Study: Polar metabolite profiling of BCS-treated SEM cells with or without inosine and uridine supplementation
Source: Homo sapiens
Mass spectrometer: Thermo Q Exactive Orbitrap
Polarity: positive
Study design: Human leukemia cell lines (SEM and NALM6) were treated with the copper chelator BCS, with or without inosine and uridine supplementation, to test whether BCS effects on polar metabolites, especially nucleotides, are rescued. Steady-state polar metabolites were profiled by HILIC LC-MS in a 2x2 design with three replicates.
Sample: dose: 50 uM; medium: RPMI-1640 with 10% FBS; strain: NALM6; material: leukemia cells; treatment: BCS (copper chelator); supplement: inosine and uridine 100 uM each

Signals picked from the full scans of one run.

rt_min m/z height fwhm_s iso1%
6.00 519.372 1.1e5 14 -
6.00 702.538 1.1e5 44 -
6.00 512.416 8.8e4 20 -
6.00 191.066 8.5e4 9 -
6.00 194.085 6.6e4 13 -
6.02 157.170 5.0e5 16 -
6.02 459.974 1.7e5 50 -
6.02 167.076 1.1e5 23 -
6.02 796.540 8.5e4 6 -
6.02 92.990 7.3e4 12 -
6.04 230.186 2.5e5 9 -
6.04 124.024 1.8e5 30 -
6.04 140.002 1.1e5 8 -
6.04 456.917 9.2e4 12 -
6.06 116.062 4.9e5 8 -
6.06 506.347 1.3e5 24 -
6.06 166.051 1.0e5 18 -
6.08 280.054 1.5e5 6 -
6.08 237.169 1.1e5 27 -
6.10 653.103 3.7e5 16 38
6.10 575.129 2.1e5 15 -
6.10 514.314 1.9e5 30 -
6.12 176.128 1.0e6 17 11
6.12 116.103 9.8e5 7 -
6.12 116.079 5.1e5 15 -
6.12 116.062 3.0e5 22 -
6.12 620.436 2.7e5 128 -
6.12 205.082 2.4e5 15 -
6.12 404.118 1.4e5 9 -
6.12 424.363 1.2e5 70 -
6.12 119.078 9.9e4 18 -
6.13 261.144 4.1e5 18 -
6.13 377.166 2.8e5 158 -
6.13 187.126 2.1e5 171 -
6.13 155.010 1.4e5 14 -
6.13 133.079 1.3e5 29 -
6.13 179.064 1.2e5 109 -
6.13 373.171 1.0e5 9 -
6.13 195.077 9.3e4 10 -
6.15 304.150 3.5e5 16 -
6.15 116.084 2.7e5 33 -
6.15 143.154 2.7e5 17 -
6.15 779.518 2.1e5 52 -
6.15 119.085 1.9e5 46 -
6.15 297.069 1.8e5 16 -
6.15 347.058 1.6e5 25 -
6.15 158.027 1.5e5 12 -
6.15 348.128 1.4e5 9 -
6.15 101.107 1.3e5 8 -
6.15 306.118 9.6e4 9 -
6.15 162.076 8.2e4 5 -
6.17 116.080 2.6e5 10 -
6.17 283.175 1.6e5 45 -
6.17 227.066 1.2e5 16 -
6.17 114.128 1.1e5 24 -
6.17 124.063 1.0e5 13 -
6.19 786.162 3.3e5 16 34
6.19 187.071 1.9e5 15 -
6.19 314.123 1.7e5 12 -
6.19 129.139 1.3e5 14 -
6.19 202.119 1.2e5 9 -
6.19 213.160 1.2e5 46 -
6.19 149.071 1.0e5 8 -
6.21 273.071 2.9e5 16 -
6.21 325.064 2.5e5 7 -
6.21 113.107 2.3e5 18 -
6.21 173.201 1.7e5 25 -
6.21 420.113 1.7e5 6 -
6.21 277.055 1.6e5 16 -
6.21 273.108 1.4e5 13 -
6.21 304.085 1.4e5 7 -
6.21 577.413 1.4e5 68 -
6.21 199.071 1.1e5 13 -
6.21 358.124 1.1e5 12 -
6.23 390.119 8.2e5 23 -
6.23 191.102 5.6e5 17 -
6.23 344.133 3.8e5 16 -
6.23 159.113 2.1e5 35 -
6.23 306.081 2.0e5 17 -
6.23 447.055 1.7e5 22 -
6.23 272.076 1.6e5 13 -
6.23 160.097 1.5e5 55 -
6.23 84.508 1.4e5 8 -
6.23 534.379 1.4e5 27 -
6.23 413.021 1.4e5 83 -
6.23 458.307 1.1e5 47 -
6.23 201.039 1.0e5 14 -
6.25 282.083 1.0e6 16 13
6.25 90.091 9.6e5 17 -
6.25 441.103 3.5e5 12 -
6.25 435.208 2.0e5 13 -
6.25 258.108 1.9e5 16 -
6.25 158.045 1.6e5 16 -
6.25 502.393 1.6e5 39 -
6.25 388.253 1.1e5 10 -
6.25 248.076 1.1e5 12 -
6.27 303.082 9.1e5 17 -
6.27 217.082 8.1e5 15 -
6.27 187.108 7.6e5 17 -
6.27 157.061 7.2e5 16 -
